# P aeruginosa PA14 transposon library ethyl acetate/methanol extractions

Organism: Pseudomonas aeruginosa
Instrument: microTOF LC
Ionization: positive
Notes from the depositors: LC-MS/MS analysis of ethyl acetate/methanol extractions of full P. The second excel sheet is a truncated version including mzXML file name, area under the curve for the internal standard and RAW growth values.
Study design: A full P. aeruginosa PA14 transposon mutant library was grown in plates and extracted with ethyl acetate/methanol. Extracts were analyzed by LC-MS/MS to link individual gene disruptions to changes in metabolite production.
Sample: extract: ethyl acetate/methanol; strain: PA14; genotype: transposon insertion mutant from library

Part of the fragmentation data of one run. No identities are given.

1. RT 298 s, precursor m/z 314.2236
Big peaks, over 40%: [146.0630, 159.0708, 175.0652, 188.0752, 312.2296]
Mid-size peaks, 10 to 40%: [147.0705, 160.0725, 162.0589, 172.0811, 174.0582, 176.0702, 184.0795, 198.0928]
Small peaks, up to 10%: [155.0716, 158.0671, 171.0686, 173.0783, 180.0793, 183.0724, 189.0788, 199.0930, 200.0768, 202.0890, 212.1023, 213.0820, 214.1221, 228.1146, 268.1689]

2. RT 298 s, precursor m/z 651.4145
Big peaks, over 40%: [153.1299, 171.1403]
Mid-size peaks, 10 to 40%: [135.1205, 154.1321, 172.1443, 189.1510, 239.0982]
Small peaks, up to 10%: [83.0505, 85.0312, 97.0687, 107.0883, 109.1056, 111.0552, 111.1174, 129.0596, 136.1252, 147.0659, 153.0582, 171.0671, 183.0705, 195.0710, 201.0773, 213.0761, 257.1039, 275.1128, 293.1246, 323.2632, 359.2777]

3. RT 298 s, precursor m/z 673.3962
Big peaks, over 40%: [315.1086, 381.2668]
Mid-size peaks, 10 to 40%: [169.0488, 211.1335, 382.2756, 503.2450, 527.3204]
Small peaks, up to 10%: [85.0323, 129.0639, 183.0077, 203.0315, 212.1315, 255.1582, 272.1498, 281.0647, 300.2415, 316.1132, 333.1146, 334.1162, 357.1932, 364.2352, 391.1599, 392.1872, 409.1770, 416.2897, 504.2604, 528.3237, 543.2805]

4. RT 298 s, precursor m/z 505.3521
Big peaks, over 40%: [153.1309]
Mid-size peaks, 10 to 40%: [135.1219, 154.1392, 171.1405]
Small peaks, up to 10%: [73.0289, 85.0278, 93.0745, 97.0683, 99.0430, 107.0845, 111.0553, 111.1192, 116.0706, 125.0978, 136.1275, 163.1591, 181.1672, 190.0322, 190.1553, 191.1409, 210.2235, 277.0825, 332.2288, 368.1795, 450.1526]

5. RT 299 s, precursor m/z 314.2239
Big peaks, over 40%: [146.0637, 159.0710, 172.0802, 175.0659, 188.0730, 312.2314]
Mid-size peaks, 10 to 40%: [147.0700, 158.0626, 162.0602, 173.0833, 174.0577, 176.0720, 184.0790, 186.0678, 189.0804, 198.0926, 199.0986, 200.1027]
Small peaks, up to 10%: [130.0651, 160.0747, 177.0733, 183.0711, 185.0835, 202.0915, 212.1083, 214.1150, 216.1041, 226.1250]

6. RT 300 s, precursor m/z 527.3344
Big peaks, over 40%: [211.1336, 357.1913, 381.2636]
Mid-size peaks, 10 to 40%: [169.0503, 187.0561, 212.1361, 300.2297, 382.2687]
Small peaks, up to 10%: [178.0489, 196.1338, 229.1411, 236.9934, 241.0830, 245.1576, 263.0388, 279.1545, 286.1950, 301.1470, 307.1383, 331.1432, 358.1863, 359.1779, 391.2275, 397.1626, 415.2489, 421.1666, 507.2897, 509.2765]

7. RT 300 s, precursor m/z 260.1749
Big peaks, over 40%: [175.0633]
Mid-size peaks, 10 to 40%: [97.0674, 130.0759, 146.0625, 147.0643, 162.0615, 172.0700, 173.0831, 176.0705, 181.0552, 186.0585, 188.0779, 189.0753, 190.0808, 199.0906, 202.1692, 203.0946, 242.1629, 258.1562]
Small peaks, up to 10%: [142.0691]

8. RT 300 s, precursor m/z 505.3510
Big peaks, over 40%: [153.1292, 171.1427]
Mid-size peaks, 10 to 40%: [135.1194, 172.1423]
Small peaks, up to 10%: [69.0750, 79.0126, 83.0862, 84.0826, 85.0262, 93.0716, 95.0859, 97.0701, 99.0831, 101.0638, 107.0884, 108.0891, 109.1008, 111.0792, 115.0789, 129.0925, 136.1160, 154.1327, 161.1216, 189.1596, 275.1647, 283.2374, 293.1376, 386.0131]

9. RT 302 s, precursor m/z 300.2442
Big peaks, over 40%: [159.0717, 298.2198]
Mid-size peaks, 10 to 40%: [172.0797, 184.0788, 185.0859]
Small peaks, up to 10%: [130.0647, 158.0618, 160.0737, 168.0830, 173.0857, 174.0978, 175.0631, 186.0934, 188.0764, 198.0916, 199.0975, 200.1103, 214.1251]

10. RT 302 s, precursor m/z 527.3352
Big peaks, over 40%: [211.1310, 357.1877, 381.2609]
Mid-size peaks, 10 to 40%: [159.0008, 169.0518, 187.0610, 221.1080, 358.1894, 382.2630]
Small peaks, up to 10%: [163.1505, 179.0282, 179.1476, 188.0686, 212.1332, 245.0498, 253.1455, 260.0987, 263.1193, 286.1841, 287.1229, 313.1096, 314.2045, 328.2087, 329.1678, 331.1483, 356.1340, 359.1913, 433.2467]

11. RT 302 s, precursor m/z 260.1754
Big peaks, over 40%: [147.0671, 175.0625, 186.0574]
Mid-size peaks, 10 to 40%: [103.0533, 104.0521, 132.9077, 146.0625, 159.0651, 161.0487, 172.0783, 176.0651, 185.0824, 188.0727, 189.0751, 200.0720, 258.1826]

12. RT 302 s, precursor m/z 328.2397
Big peaks, over 40%: [172.0773, 326.2525]
Mid-size peaks, 10 to 40%: [159.0676, 173.0814, 186.0979, 325.2379]
Small peaks, up to 10%: [130.0647, 145.0550, 146.0659, 158.0674, 160.0804, 162.0488, 175.0623, 184.0810, 192.0314, 194.1038, 197.0900, 198.0940, 199.0545, 202.0899, 212.1177, 213.1068, 216.1040, 236.1110, 242.1628, 243.0563, 252.0515, 312.1891]

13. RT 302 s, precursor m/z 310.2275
Big peaks, over 40%: [159.0703, 172.0786]
Mid-size peaks, 10 to 40%: [160.0761, 173.0836, 175.0675, 183.0749, 184.0798, 185.0871, 186.0892, 188.0716, 198.0983, 200.1035, 210.0938]
Small peaks, up to 10%: [130.0738, 145.0526, 146.0605, 156.0808, 158.0591, 168.0801, 174.0723, 196.0817, 199.0995, 211.1073, 212.1123, 214.1254, 226.1209, 228.1324, 240.1488]

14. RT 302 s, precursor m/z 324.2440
Big peaks, over 40%: [159.0720, 198.0950, 324.2406]
Mid-size peaks, 10 to 40%: [160.0751, 172.0733, 183.0667, 184.0786, 185.0853, 199.1042]
Small peaks, up to 10%: [146.0299, 149.0353, 158.0668, 161.0811, 162.9959, 168.0801, 170.0525, 178.0318, 182.1029, 186.0896, 190.0317, 206.0390, 212.1069, 214.1259, 225.1220, 227.0905, 238.1329, 239.0780, 254.1505]

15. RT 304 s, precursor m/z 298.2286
Big peaks, over 40%: [159.0710, 172.0792, 184.0797, 185.0854]
Mid-size peaks, 10 to 40%: [186.0926, 198.0936]
Small peaks, up to 10%: [144.0437, 145.0549, 149.1367, 156.0810, 158.0623, 160.0760, 168.0862, 169.0817, 173.0860, 174.0958, 175.0621, 183.0708, 187.0961, 199.0973, 214.1239, 228.1364]

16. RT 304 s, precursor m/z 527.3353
Big peaks, over 40%: [211.1326, 357.1891, 381.2653]
Mid-size peaks, 10 to 40%: [169.0506, 187.0611, 382.2684]
Small peaks, up to 10%: [86.0402, 188.0601, 189.0053, 195.0198, 212.1364, 222.9318, 245.0381, 261.1693, 286.1845, 298.2233, 316.2262, 325.2828, 331.1371, 336.2134, 338.1446, 350.2531, 358.1970, 379.2425, 383.2758, 433.2400, 453.2812, 481.9186]

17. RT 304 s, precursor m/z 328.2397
Big peaks, over 40%: [326.2511]
Mid-size peaks, 10 to 40%: [159.0696, 172.0785]
Small peaks, up to 10%: [144.0437, 145.0552, 146.0318, 158.0621, 160.0731, 173.0866, 174.0617, 175.0624, 176.0732, 179.0882, 184.0802, 185.0827, 186.0938, 198.0880, 199.0908, 200.1072, 202.0878, 210.0938, 214.0918, 216.0950, 256.1667, 257.1675, 310.2222, 310.7011, 325.3287]

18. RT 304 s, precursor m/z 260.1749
Big peaks, over 40%: [146.0655, 147.0731, 175.0662, 176.0645]
Mid-size peaks, 10 to 40%: [93.0717, 104.0458, 139.0166, 144.0437, 148.0955, 156.9981, 159.0695, 172.0869, 174.0574, 186.0670, 191.0878, 235.1329, 258.1497]

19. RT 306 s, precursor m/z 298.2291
Big peaks, over 40%: [159.0718, 172.0786, 184.0793, 185.0858]
Mid-size peaks, 10 to 40%: [168.0835, 186.0929, 198.0938]
Small peaks, up to 10%: [130.0686, 145.0536, 158.0626, 160.0772, 170.0660, 173.0846, 183.0721, 187.0990, 199.1033, 200.1090, 214.1272, 228.1361]

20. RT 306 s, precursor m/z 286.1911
Big peaks, over 40%: [175.0654, 186.0588]
Mid-size peaks, 10 to 40%: [146.0638, 174.0583, 187.0599, 188.0733]
Small peaks, up to 10%: [85.0263, 91.0536, 123.0882, 125.0477, 133.0722, 147.0694, 162.0535, 170.0992, 172.0778, 176.0688, 178.0320, 189.0791, 196.0804, 198.0937, 200.0706, 201.0860, 202.0866, 211.1112, 215.0935, 216.0993, 244.0811, 259.1028]

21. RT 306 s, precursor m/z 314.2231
Big peaks, over 40%: [146.0624, 159.0705, 172.0782, 175.0651, 188.0730]
Mid-size peaks, 10 to 40%: [144.0455, 158.0620, 162.0527, 174.0573, 176.0707, 183.0764, 184.0757, 186.0855, 202.0866, 227.1028, 228.1324, 298.2161, 312.2109]
Small peaks, up to 10%: [98.9731, 133.0570, 147.0798, 160.0657, 166.9995, 185.0479, 189.0725, 203.0785, 210.1030, 212.1093]

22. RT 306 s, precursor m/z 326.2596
Big peaks, over 40%: [172.0789, 324.2362]
Mid-size peaks, 10 to 40%: [159.0704, 160.0746, 173.0844, 184.0772, 186.0921, 198.0932]
Small peaks, up to 10%: [120.0524, 145.0493, 146.0293, 157.0859, 158.0609, 168.0826, 174.0638, 175.0662, 176.0644, 185.0861, 188.0717, 199.1030, 200.1064, 210.0952, 214.1224, 224.1172, 226.1277, 256.1739, 282.1873, 310.2293]

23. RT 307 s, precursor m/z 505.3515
Big peaks, over 40%: [153.1303, 171.1421]
Mid-size peaks, 10 to 40%: [135.1199]
Small peaks, up to 10%: [69.0711, 79.0557, 81.0685, 89.0636, 93.0708, 94.0704, 95.0902, 97.0677, 101.0702, 107.0898, 108.0958, 109.1022, 111.1183, 125.1029, 136.1235, 154.1321, 161.1379, 172.1482, 173.1480, 179.1393, 181.1639, 186.8906, 189.1527, 200.0992, 485.1280]

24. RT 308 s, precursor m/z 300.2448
Big peaks, over 40%: [159.0714, 172.0791, 298.2206]
Mid-size peaks, 10 to 40%: [173.0853, 184.0789, 185.0855, 186.0917]
Small peaks, up to 10%: [130.0647, 146.0639, 160.0760, 168.0824, 175.0683, 198.0972, 214.1232, 228.1377]

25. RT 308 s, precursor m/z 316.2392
Big peaks, over 40%: [159.0709, 314.2135]
Mid-size peaks, 10 to 40%: [146.0622, 160.0699, 162.0576, 172.0789, 175.0651, 186.0928, 188.0769]
Small peaks, up to 10%: [132.0499, 144.0487, 147.0794, 158.0662, 161.0532, 163.0609, 173.0899, 174.0595, 176.0670, 187.0934, 189.0867, 198.0900, 200.1156, 214.1271, 242.1597, 245.1076, 269.0664, 298.2156, 299.2203]

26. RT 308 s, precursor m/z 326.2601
Big peaks, over 40%: [172.0792, 324.2360]
Mid-size peaks, 10 to 40%: [159.0718, 160.0768, 184.0782, 198.0939]
Small peaks, up to 10%: [146.0598, 158.0628, 170.0635, 173.0841, 174.0851, 175.0676, 182.0998, 183.0706, 185.0882, 186.0953, 190.0346, 196.0788, 197.0861, 199.0990, 200.0985, 210.0971, 212.1096, 214.1281, 225.1128, 226.1278, 228.1617, 256.1765]

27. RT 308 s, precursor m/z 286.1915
Big peaks, over 40%: [175.0650, 186.0596]
Mid-size peaks, 10 to 40%: [146.0660, 174.0588, 176.0705, 187.0596, 188.0743, 189.0799, 200.0725, 201.0760, 202.0908]
Small peaks, up to 10%: [95.0558, 130.0647, 142.0766, 147.0685, 148.0720, 158.0603, 162.0614, 173.0872, 180.0787, 184.0779, 192.0667, 193.1105, 196.0801, 198.0885, 204.9426, 247.1374, 260.7055]

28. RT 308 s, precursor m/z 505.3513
Big peaks, over 40%: [153.1306, 171.1413]
Mid-size peaks, 10 to 40%: [135.1188]
Small peaks, up to 10%: [73.0286, 81.0710, 83.0883, 85.0303, 89.0635, 93.0715, 95.0869, 97.0673, 107.0889, 109.1097, 111.1175, 112.0475, 112.1217, 115.0766, 129.1245, 136.1219, 154.1362, 155.1387, 172.1420, 184.1298, 189.1534, 248.9946, 251.1617, 461.2811]

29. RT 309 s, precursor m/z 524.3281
Big peaks, over 40%: [211.1339, 357.1929, 381.2594]
Mid-size peaks, 10 to 40%: [124.9976, 135.1186, 153.1261, 164.0962, 169.0511, 171.1372, 185.0043, 187.0572, 227.0904, 240.0942, 245.0310, 263.1274, 272.1385, 294.3281, 305.1449, 319.1498, 326.2500, 331.1482, 338.1675, 339.1661, 382.2564, 391.1768, 409.1872, 418.4369, 437.2225]

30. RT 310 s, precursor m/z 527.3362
Big peaks, over 40%: [211.1336, 357.1921, 381.2632]
Mid-size peaks, 10 to 40%: [169.0500, 212.1427, 358.1968, 382.2686]
Small peaks, up to 10%: [71.0525, 85.0261, 116.9921, 185.0822, 187.0598, 188.9961, 197.1614, 203.1034, 209.0910, 245.0715, 260.1704, 299.1190, 302.1983, 311.1049, 317.1323, 329.1526, 330.1628, 409.1718, 411.2188, 437.2342, 465.2620]
